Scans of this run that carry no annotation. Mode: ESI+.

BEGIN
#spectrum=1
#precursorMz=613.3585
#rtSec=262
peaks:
613.3567 [1000]
500.2694 [436]
501.2710 [172]
414.1929 [108]
429.2278 [108]
611.3431 [72]
527.2804 [55]
337.0880 [47]
482.2504 [42]
502.2799 [40]
454.2566 [38]
430.2401 [34]
494.2767 [32]
111.0401 [30]
110.0304 [30]
611.2563 [28]
295.1324 [28]
137.0223 [25]
225.0983 [25]
455.2682 [25]
END

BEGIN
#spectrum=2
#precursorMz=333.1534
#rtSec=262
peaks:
149.0253 [1000]
104.9913 [304]
197.9479 [137]
98.9313 [134]
292.9706 [99]
331.1888 [96]
194.9712 [88]
150.0298 [85]
104.9495 [84]
188.1149 [84]
215.9582 [81]
231.0321 [70]
155.9461 [62]
105.9982 [58]
234.1244 [57]
176.9863 [53]
189.0940 [51]
116.9461 [50]
212.9835 [47]
137.9354 [43]
END

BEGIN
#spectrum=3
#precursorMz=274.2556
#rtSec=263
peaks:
274.2553 [1000]
256.2441 [168]
98.9316 [152]
106.0424 [134]
88.0292 [121]
254.2316 [58]
134.9637 [53]
102.0500 [52]
197.0223 [43]
230.2274 [42]
143.0529 [42]
170.9224 [40]
116.9460 [38]
257.2445 [38]
176.9581 [37]
218.0929 [36]
END

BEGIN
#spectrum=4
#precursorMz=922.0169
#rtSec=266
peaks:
922.0135 [1000]
398.2315 [145]
337.0885 [57]
613.3499 [56]
399.2372 [54]
920.4501 [43]
677.9719 [36]
386.1544 [34]
END

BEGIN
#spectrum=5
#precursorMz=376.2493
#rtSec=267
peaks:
376.2490 [1000]
292.1846 [350]
302.1713 [314]
209.1030 [182]
293.1702 [150]
275.1568 [100]
218.1048 [75]
208.1195 [71]
303.1743 [68]
210.1035 [27]
274.1719 [27]
276.1620 [24]
125.0325 [23]
126.0165 [23]
294.1724 [23]
358.2395 [22]
219.1024 [16]
343.2157 [13]
192.0753 [8]
END

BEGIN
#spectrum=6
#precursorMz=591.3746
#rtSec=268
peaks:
120.0411 [1000]
262.1614 [932]
290.1576 [690]
189.0947 [250]
263.1629 [215]
132.0631 [182]
398.2291 [157]
121.0436 [152]
86.0490 [139]
171.0821 [126]
291.1613 [106]
143.0813 [96]
403.2499 [87]
302.1866 [72]
244.1483 [67]
172.9669 [47]
292.1616 [41]
460.2782 [41]
125.0651 [39]
135.0455 [38]
377.1984 [36]
486.7119 [36]
281.1133 [36]
302.0918 [35]
319.1848 [35]
144.0795 [34]
393.1395 [34]
END

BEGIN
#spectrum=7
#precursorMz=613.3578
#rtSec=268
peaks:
613.3580 [1000]
500.2684 [700]
501.2665 [191]
398.2310 [115]
400.1726 [104]
443.2391 [49]
399.2269 [40]
303.1410 [35]
513.2570 [32]
292.1522 [32]
557.3499 [31]
334.1098 [27]
END

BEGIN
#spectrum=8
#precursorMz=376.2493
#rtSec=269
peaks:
376.2490 [1000]
302.1710 [319]
292.1851 [300]
293.1717 [161]
209.1043 [144]
275.1573 [108]
303.1739 [67]
218.1040 [59]
208.1198 [52]
358.2382 [45]
126.0171 [37]
210.1077 [22]
125.0327 [22]
292.9672 [20]
219.1099 [17]
294.1771 [16]
304.1774 [15]
276.1578 [14]
343.2081 [13]
274.1707 [12]
252.9501 [11]
219.0901 [10]
164.0776 [8]
124.0479 [8]
97.0168 [7]
115.9255 [7]
316.9477 [7]
END

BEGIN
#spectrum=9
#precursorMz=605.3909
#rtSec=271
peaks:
290.1584 [1000]
262.1607 [961]
120.0413 [707]
403.2505 [238]
291.1622 [183]
203.1131 [180]
263.1642 [172]
185.0998 [167]
86.0493 [138]
157.1008 [124]
121.0448 [68]
316.2087 [67]
132.0648 [67]
404.2536 [63]
244.1482 [37]
474.2905 [31]
233.1427 [22]
292.1650 [21]
186.1028 [21]
END

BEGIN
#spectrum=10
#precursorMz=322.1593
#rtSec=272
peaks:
263.0507 [1000]
238.0545 [831]
322.1595 [751]
86.0496 [706]
175.0426 [603]
272.1109 [513]
220.0410 [412]
236.0362 [402]
277.0894 [375]
224.0759 [370]
281.1171 [324]
218.0240 [320]
281.0642 [314]
245.0390 [296]
120.0413 [292]
265.1179 [289]
216.0887 [256]
166.0332 [233]
313.1051 [223]
258.1106 [187]
188.0555 [185]
147.0112 [171]
308.1605 [168]
200.1188 [163]
91.0069 [158]
261.1181 [150]
237.1030 [144]
263.1008 [140]
203.0690 [132]
264.0388 [121]
274.1234 [119]
87.0532 [117]
202.0294 [117]
215.0703 [115]
END

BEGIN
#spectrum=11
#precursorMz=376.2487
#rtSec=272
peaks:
376.2496 [1000]
292.1866 [461]
302.1735 [349]
209.1038 [188]
293.1691 [180]
292.9685 [99]
208.1186 [68]
303.1760 [58]
275.1555 [57]
358.2339 [56]
234.9368 [54]
294.1780 [47]
116.9462 [46]
219.0906 [39]
218.0931 [37]
END

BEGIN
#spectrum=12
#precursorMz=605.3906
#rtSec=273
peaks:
262.1606 [1000]
290.1577 [951]
120.0413 [832]
403.2505 [201]
291.1614 [180]
86.0492 [171]
263.1637 [169]
185.0998 [168]
203.1129 [159]
157.1008 [141]
121.0445 [75]
132.0649 [69]
316.2097 [61]
404.2550 [52]
244.1478 [50]
474.2917 [24]
204.1159 [23]
261.1400 [23]
292.1648 [23]
233.1420 [21]
186.1021 [20]
END

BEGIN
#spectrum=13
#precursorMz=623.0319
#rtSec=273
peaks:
623.0320 [1000]
540.0030 [719]
514.2847 [495]
477.9838 [299]
558.0139 [266]
290.1576 [211]
262.1603 [163]
393.9608 [147]
455.9827 [135]
475.9873 [128]
443.2450 [108]
120.0416 [96]
415.9629 [96]
413.9688 [88]
541.0076 [84]
403.2519 [67]
331.9412 [65]
414.1940 [53]
291.1622 [52]
289.9257 [47]
515.2830 [47]
527.2823 [46]
351.9473 [45]
559.0150 [41]
185.0988 [39]
457.9788 [39]
END

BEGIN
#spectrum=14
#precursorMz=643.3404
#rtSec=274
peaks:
543.2468 [1000]
643.3340 [397]
544.2499 [269]
437.1849 [193]
561.2563 [130]
402.1512 [99]
501.2384 [83]
384.1490 [75]
394.1503 [71]
376.1450 [62]
377.1464 [58]
358.1314 [56]
545.2571 [55]
515.2464 [54]
337.0950 [52]
238.0560 [49]
525.2471 [48]
438.1812 [45]
562.2574 [43]
385.1508 [39]
155.0491 [38]
420.1643 [38]
191.0490 [37]
207.0718 [37]
333.1966 [35]
360.1096 [34]
END

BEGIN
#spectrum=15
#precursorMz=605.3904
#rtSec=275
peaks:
290.1586 [1000]
262.1609 [988]
120.0413 [816]
263.1646 [192]
403.2504 [181]
291.1613 [179]
203.1130 [170]
185.0999 [147]
86.0491 [146]
157.1003 [114]
121.0447 [94]
132.0645 [82]
316.2075 [62]
404.2531 [52]
244.1490 [42]
233.1422 [34]
474.2925 [30]
292.1644 [29]
261.1379 [23]
186.1043 [20]
END

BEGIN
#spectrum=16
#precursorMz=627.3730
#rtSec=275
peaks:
627.3735 [1000]
514.2850 [423]
515.2898 [121]
443.2451 [76]
414.1927 [41]
624.0333 [37]
468.2766 [27]
527.2794 [26]
516.2905 [23]
397.2352 [20]
444.2482 [20]
625.3614 [15]
496.2716 [14]
469.2803 [12]
528.2836 [12]
609.3632 [12]
513.3019 [11]
330.1552 [11]
338.1911 [9]
343.1508 [9]
END

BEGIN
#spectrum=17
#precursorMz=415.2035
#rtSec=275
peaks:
119.0454 [1000]
120.0499 [172]
135.0431 [143]
107.0423 [133]
409.1464 [44]
170.9270 [42]
337.0929 [39]
117.0282 [35]
197.0696 [32]
104.9483 [30]
413.2670 [27]
355.1706 [26]
133.0315 [26]
END

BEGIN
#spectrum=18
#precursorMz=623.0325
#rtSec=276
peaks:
623.0328 [1000]
540.0029 [944]
477.9833 [354]
558.0128 [284]
393.9619 [180]
475.9896 [179]
455.9821 [151]
415.9643 [123]
413.9684 [120]
541.0057 [111]
514.2864 [103]
331.9413 [84]
351.9474 [73]
289.9266 [67]
559.0180 [45]
353.9410 [43]
269.9189 [40]
END

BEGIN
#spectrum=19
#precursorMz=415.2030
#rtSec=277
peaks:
119.0459 [1000]
135.0437 [366]
120.0497 [104]
337.0901 [47]
107.0440 [45]
331.2191 [44]
117.0285 [38]
147.0292 [38]
END

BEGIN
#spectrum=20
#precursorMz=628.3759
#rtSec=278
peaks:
514.2816 [1000]
628.3782 [631]
625.3546 [374]
625.0447 [320]
626.3627 [311]
515.2888 [297]
443.2473 [179]
512.2800 [163]
262.1589 [156]
120.0427 [149]
527.2820 [149]
337.0907 [133]
414.1948 [119]
437.1869 [104]
345.1415 [94]
397.2303 [94]
516.2896 [93]
290.1557 [85]
304.9521 [84]
513.2975 [78]
END

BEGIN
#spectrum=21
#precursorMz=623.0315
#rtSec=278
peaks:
623.0321 [1000]
540.0029 [739]
477.9841 [305]
558.0142 [270]
475.9888 [198]
393.9602 [153]
455.9817 [137]
415.9661 [114]
541.0063 [96]
413.9665 [84]
331.9421 [64]
457.9769 [58]
289.9264 [43]
351.9457 [42]
END

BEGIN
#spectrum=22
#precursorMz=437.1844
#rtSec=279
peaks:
437.1868 [1000]
192.0456 [59]
134.9606 [57]
121.0541 [49]
END

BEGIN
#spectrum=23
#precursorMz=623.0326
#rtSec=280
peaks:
623.0330 [1000]
540.0031 [913]
477.9845 [373]
558.0137 [295]
475.9875 [177]
393.9592 [164]
455.9815 [130]
413.9699 [122]
415.9637 [112]
541.0032 [102]
351.9458 [68]
331.9400 [59]
478.9852 [58]
457.9802 [55]
291.9210 [49]
395.9589 [49]
333.9357 [40]
373.9514 [40]
353.9443 [39]
END

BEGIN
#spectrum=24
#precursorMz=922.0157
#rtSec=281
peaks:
922.0157 [1000]
581.3262 [124]
582.3402 [34]
136.9378 [33]
483.2346 [30]
489.2025 [28]
637.2871 [28]
END

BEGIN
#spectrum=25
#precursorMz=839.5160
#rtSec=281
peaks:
839.5153 [1000]
581.3293 [256]
582.3372 [109]
837.4528 [74]
837.4949 [56]
726.4290 [51]
821.5128 [47]
583.3357 [40]
727.4369 [39]
799.4532 [36]
115.9193 [28]
237.1148 [27]
800.4601 [27]
END

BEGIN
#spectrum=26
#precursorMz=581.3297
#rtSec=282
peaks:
581.3298 [1000]
468.2411 [304]
469.2439 [85]
397.2002 [80]
351.1919 [25]
422.2323 [23]
398.2036 [18]
470.2457 [14]
467.2564 [12]
284.1096 [11]
338.1925 [8]
450.2315 [7]
266.0948 [7]
423.2369 [7]
END

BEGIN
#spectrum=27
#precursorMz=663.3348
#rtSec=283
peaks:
364.1496 [1000]
440.2452 [782]
603.3120 [620]
581.3331 [510]
368.1845 [311]
533.2296 [244]
365.1514 [233]
441.2472 [194]
604.3121 [176]
582.3340 [167]
534.2379 [112]
369.1941 [91]
605.3161 [73]
468.2381 [54]
531.2606 [38]
583.3353 [38]
442.2513 [35]
370.1779 [28]
535.2407 [27]
436.2048 [26]
120.0420 [26]
299.1343 [24]
337.1001 [23]
366.1574 [21]
366.1252 [20]
END

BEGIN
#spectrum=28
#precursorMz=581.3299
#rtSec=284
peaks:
581.3297 [1000]
468.2420 [321]
469.2441 [83]
397.2000 [83]
351.1931 [34]
422.2350 [27]
398.2040 [21]
467.2598 [15]
284.1078 [15]
470.2451 [13]
450.2307 [10]
398.1592 [9]
338.1905 [8]
266.0952 [8]
END

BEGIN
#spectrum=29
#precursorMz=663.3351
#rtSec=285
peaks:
364.1482 [1000]
603.3148 [835]
440.2434 [713]
581.3322 [568]
533.2330 [303]
368.1831 [289]
604.3139 [246]
441.2473 [244]
582.3340 [191]
365.1536 [191]
534.2319 [93]
369.1935 [89]
436.2134 [72]
605.3113 [70]
583.3361 [57]
503.2642 [39]
366.1717 [35]
531.2562 [35]
357.1315 [32]
660.3120 [31]
337.0834 [29]
623.2944 [29]
437.2048 [28]
END

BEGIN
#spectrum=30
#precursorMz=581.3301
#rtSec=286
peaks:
581.3301 [1000]
468.2408 [286]
469.2449 [84]
397.2006 [80]
351.1933 [24]
422.2339 [24]
398.2050 [22]
470.2440 [11]
284.1097 [10]
338.1928 [10]
450.2317 [8]
467.2583 [8]
379.1891 [8]
511.2454 [8]
266.0982 [6]
423.2344 [6]
END

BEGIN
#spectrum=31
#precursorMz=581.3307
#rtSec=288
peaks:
581.3329 [1000]
468.2401 [297]
469.2502 [103]
397.2011 [87]
284.1066 [25]
398.1968 [24]
379.1872 [22]
509.2680 [18]
104.9526 [18]
422.2310 [16]
188.9415 [14]
301.0999 [14]
351.1979 [14]
END

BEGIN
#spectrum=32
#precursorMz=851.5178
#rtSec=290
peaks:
851.5143 [1000]
738.4208 [65]
848.5317 [32]
739.4556 [31]
357.1383 [27]
740.4575 [26]
739.4092 [24]
734.4333 [24]
849.5287 [23]
625.3659 [22]
735.4255 [22]
172.9507 [21]
END

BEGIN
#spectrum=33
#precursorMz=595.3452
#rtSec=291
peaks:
595.3459 [1000]
482.2553 [230]
411.2152 [52]
483.2628 [52]
593.3329 [49]
436.2509 [16]
412.2213 [14]
298.1252 [14]
365.2122 [12]
484.2769 [11]
393.2118 [9]
337.0918 [8]
338.1973 [7]
279.1214 [7]
480.2437 [6]
464.2482 [6]
567.3506 [5]
481.2759 [5]
484.2317 [5]
268.9797 [5]
511.2507 [5]
323.1430 [5]
END

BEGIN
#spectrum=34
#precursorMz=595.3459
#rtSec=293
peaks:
595.3455 [1000]
482.2567 [339]
483.2601 [77]
411.2157 [52]
365.2082 [21]
484.2647 [15]
436.2505 [15]
412.2165 [11]
298.1249 [10]
481.2701 [9]
464.2438 [9]
379.2248 [8]
END

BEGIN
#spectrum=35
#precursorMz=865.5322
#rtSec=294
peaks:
865.5317 [1000]
752.4466 [64]
825.4728 [29]
863.4901 [23]
753.4484 [15]
826.4703 [14]
595.3491 [14]
821.5089 [12]
795.4706 [11]
635.3074 [10]
847.5206 [10]
709.3430 [9]
596.3468 [9]
639.3587 [8]
636.3058 [5]
END

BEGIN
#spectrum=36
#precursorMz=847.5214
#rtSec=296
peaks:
847.5211 [1000]
734.4296 [53]
310.2227 [28]
735.4440 [25]
282.2236 [19]
272.1044 [16]
311.2273 [16]
245.1653 [14]
829.5047 [13]
215.1162 [13]
393.2663 [13]
564.3390 [13]
394.2694 [13]
86.0500 [12]
582.3566 [12]
411.2761 [11]
535.3127 [10]
433.2596 [10]
246.1689 [9]
480.2974 [9]
563.3434 [8]
595.3381 [8]
171.0456 [8]
254.0909 [8]
581.3514 [8]
830.5131 [8]
455.2426 [7]
397.2390 [7]
534.3126 [7]
481.3027 [7]
273.1033 [7]
284.1432 [7]
695.4430 [6]
283.2287 [6]
403.2079 [6]
462.2933 [6]
END

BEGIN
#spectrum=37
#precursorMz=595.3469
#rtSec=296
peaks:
595.3455 [1000]
482.2586 [269]
411.2158 [55]
483.2609 [54]
436.2500 [21]
365.2087 [16]
484.2611 [10]
464.2503 [10]
577.3384 [9]
412.2194 [9]
481.2717 [9]
379.2228 [8]
338.1886 [7]
511.2453 [7]
366.2130 [7]
398.1547 [6]
593.3393 [6]
END

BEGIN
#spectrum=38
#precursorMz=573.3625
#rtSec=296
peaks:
120.0410 [1000]
276.1407 [949]
248.1443 [635]
389.2336 [596]
230.1313 [502]
290.1573 [472]
432.2773 [363]
460.2741 [352]
262.1580 [324]
277.1447 [264]
259.1613 [263]
244.1476 [260]
258.1265 [230]
287.1576 [220]
245.1440 [201]
86.0493 [189]
272.1427 [186]
291.1544 [163]
390.2358 [156]
185.0993 [156]
545.3698 [138]
361.2415 [135]
157.1009 [132]
273.1403 [131]
188.1135 [126]
461.2751 [125]
305.1684 [119]
121.0439 [114]
146.0650 [94]
249.1475 [90]
474.3274 [86]
231.1375 [82]
433.2834 [79]
203.1132 [79]
403.2545 [76]
500.3440 [72]
END

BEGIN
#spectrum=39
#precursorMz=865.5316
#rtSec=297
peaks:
865.5328 [1000]
752.4482 [47]
825.4794 [45]
863.5029 [41]
826.4830 [26]
595.3546 [21]
847.5193 [20]
753.4542 [17]
243.1131 [17]
795.4737 [15]
635.2990 [13]
709.3556 [12]
754.4481 [12]
295.1024 [12]
845.4836 [11]
807.4540 [11]
END

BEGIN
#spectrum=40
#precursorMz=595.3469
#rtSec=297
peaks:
595.3474 [1000]
482.2572 [344]
483.2612 [84]
411.2183 [49]
337.0916 [21]
464.2471 [18]
481.2610 [18]
436.2424 [16]
298.1303 [15]
412.2276 [13]
432.2423 [12]
379.2236 [12]
577.3382 [10]
128.9172 [10]
264.9396 [10]
120.9052 [9]
143.0467 [9]
567.3389 [9]
484.2513 [9]
380.2351 [9]
110.0265 [8]
279.1762 [7]
368.1285 [7]
115.0452 [7]
END

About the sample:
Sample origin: Photobacterium galatheae
Acquired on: impact HD
Extract: methanol
Setting: growth temperature 30 C
Strain: DSM 100496
Medium: DSMZ medium 1
Data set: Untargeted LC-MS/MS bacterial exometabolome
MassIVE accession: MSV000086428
